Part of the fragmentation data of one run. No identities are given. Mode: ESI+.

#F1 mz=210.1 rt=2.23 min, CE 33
192.2 100
193.1 48
191.3 45

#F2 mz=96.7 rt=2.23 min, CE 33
96.8 100
95.9 45

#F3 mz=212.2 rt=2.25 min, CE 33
193.0 100
194.0 58
192.0 26
195.1 6

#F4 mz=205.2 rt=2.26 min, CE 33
188.1 100
187.4 17
186.2 5
170.0 3

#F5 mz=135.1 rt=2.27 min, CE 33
89.0 100
135.1 28
106.9 3
117.0 3

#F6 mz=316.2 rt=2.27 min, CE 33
101.9 100
123.1 25
184.0 10
127.9 4
133.0 4
115.0 4
255.0 3

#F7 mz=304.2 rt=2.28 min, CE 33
286.8 100
199.0 16
286.0 6
258.1 3

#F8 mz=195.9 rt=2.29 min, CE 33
163.9 100
163.1 16
181.8 5
177.1 5
178.0 4
179.0 3

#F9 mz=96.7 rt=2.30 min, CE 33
96.9 100
69.0 1

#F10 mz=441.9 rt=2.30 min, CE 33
335.0 100
392.1 44
216.3 19
284.8 10
291.3 7
163.1 5
234.4 5
372.1 4
184.2 4
250.2 3
291.9 2
376.1 2
348.0 2
202.1 2

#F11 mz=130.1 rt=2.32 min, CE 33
130.1 100
73.9 3

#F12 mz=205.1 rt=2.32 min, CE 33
187.0 100
186.1 46
170.1 28
148.9 10
188.0 10
169.1 8

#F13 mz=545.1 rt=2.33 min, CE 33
366.1 100
528.1 40
330.2 30
348.3 24
527.5 15
491.8 6
320.2 2

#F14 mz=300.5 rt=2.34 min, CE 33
193.1 100
193.8 24
216.2 11
234.2 7
123.0 5
101.9 5
206.2 3
130.2 3
159.1 3
283.3 2

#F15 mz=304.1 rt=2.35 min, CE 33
286.8 100
199.1 18
285.3 2

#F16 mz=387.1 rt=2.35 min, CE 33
352.0 100
190.0 45
351.3 32
174.1 27
369.2 4
370.1 4
130.1 3
224.2 2

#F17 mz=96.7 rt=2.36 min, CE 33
96.9 100
95.9 73

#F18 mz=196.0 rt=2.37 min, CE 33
163.8 100
181.7 5
177.2 4
178.9 3
178.0 2

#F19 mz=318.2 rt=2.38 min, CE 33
265.1 100
301.0 80
204.9 72
247.1 64
229.2 35
187.1 16
179.1 6
282.9 6
180.1 6
121.1 4
299.6 3
223.1 2

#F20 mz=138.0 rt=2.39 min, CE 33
119.8 100

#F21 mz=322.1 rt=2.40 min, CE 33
185.0 100
202.1 31
160.0 19
143.0 14
278.1 10
186.0 5
304.2 5
203.1 2
303.0 2
286.3 2

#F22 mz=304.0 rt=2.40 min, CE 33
286.9 100
199.0 20
286.3 13
285.4 4
111.0 2

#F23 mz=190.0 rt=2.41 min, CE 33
173.0 100

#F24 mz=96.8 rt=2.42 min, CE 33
96.9 100
95.8 61

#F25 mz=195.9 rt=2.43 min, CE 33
163.9 100
163.2 17
181.6 6
177.1 5
178.1 4
179.0 2

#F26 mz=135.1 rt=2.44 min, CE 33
89.0 100
134.9 29
107.0 4
117.0 3

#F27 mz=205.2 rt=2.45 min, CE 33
187.2 100
186.2 45
170.0 25
148.9 14
169.1 10
188.1 8
173.9 4

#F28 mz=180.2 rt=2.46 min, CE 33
163.1 100
133.0 46
134.0 45
151.1 20
135.0 11
162.0 9
131.9 8
161.0 6
152.0 6
148.0 4
136.9 3
180.2 3
123.1 3
146.8 2

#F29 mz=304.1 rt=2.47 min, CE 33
287.0 100
286.3 25
199.1 25
111.0 3

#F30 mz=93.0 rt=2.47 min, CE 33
93.0 100
60.9 19
75.0 2
57.0 1

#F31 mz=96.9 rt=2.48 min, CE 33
96.9 100
95.9 59

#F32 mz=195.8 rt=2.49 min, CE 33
164.0 100
163.3 25
177.1 6
181.7 5
178.0 4
179.1 2

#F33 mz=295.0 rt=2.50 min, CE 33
277.9 100
135.9 14
232.9 7
250.6 6
276.5 5
198.0 4
223.6 3
262.0 2
249.1 2

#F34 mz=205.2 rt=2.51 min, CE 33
187.1 100
186.1 42
170.0 24
149.0 12
188.1 9
168.9 8
174.0 4

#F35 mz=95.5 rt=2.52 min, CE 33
95.9 100
94.8 65

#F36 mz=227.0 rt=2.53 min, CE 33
114.0 100
209.0 4

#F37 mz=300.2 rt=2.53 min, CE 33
283.1 100

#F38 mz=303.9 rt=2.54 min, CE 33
286.8 100
199.1 25
268.9 5
285.3 5
285.9 4
106.9 4
272.1 3
188.2 3
271.0 2

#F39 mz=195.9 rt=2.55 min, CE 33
163.8 100
162.9 11
181.9 5
177.1 5
178.1 4
179.1 3

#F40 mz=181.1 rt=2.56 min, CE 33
164.1 100
134.0 73
163.1 54
135.9 51
121.9 49
133.0 47
135.0 21
149.0 13
153.1 10
162.1 7
165.0 6
132.2 5
138.1 4
123.1 3
137.0 3

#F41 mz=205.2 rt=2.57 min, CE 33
187.0 100
185.9 42
170.1 23
148.9 16
169.1 11
187.9 8
173.9 5

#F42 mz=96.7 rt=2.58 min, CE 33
96.9 100
95.9 85

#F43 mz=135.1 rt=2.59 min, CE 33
89.0 100
135.1 36
106.8 4
117.0 3

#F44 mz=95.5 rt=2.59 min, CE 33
95.9 100
94.9 95

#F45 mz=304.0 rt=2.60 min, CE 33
286.8 100
199.2 17
198.6 3
285.9 3
111.1 2

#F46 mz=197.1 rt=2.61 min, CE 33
179.0 100
151.1 6
163.9 5
178.2 5

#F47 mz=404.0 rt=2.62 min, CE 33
225.1 100
207.1 23
180.2 4
386.9 3

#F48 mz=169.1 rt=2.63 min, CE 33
151.1 100

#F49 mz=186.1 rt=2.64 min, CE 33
169.0 100
109.9 79
167.1 54
168.0 20
156.9 11
139.1 6
111.0 5
153.9 4
158.1 3
170.1 3
151.1 2
149.2 2
138.1 2

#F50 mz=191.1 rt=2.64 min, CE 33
173.0 100
172.1 24
161.1 14
119.1 11
174.1 10
130.0 5
159.1 4
160.2 3
154.9 3
191.3 2
162.1 2

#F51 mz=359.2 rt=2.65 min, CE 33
191.0 100
190.0 19
192.0 2
330.1 2

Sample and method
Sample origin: Nicotiana tabacum
Method: LC-MS positive ion mode, Thermo LTQ
Material: leaf
Strain: White Burley
Project: M-CMV infected Nicotiana tabacum
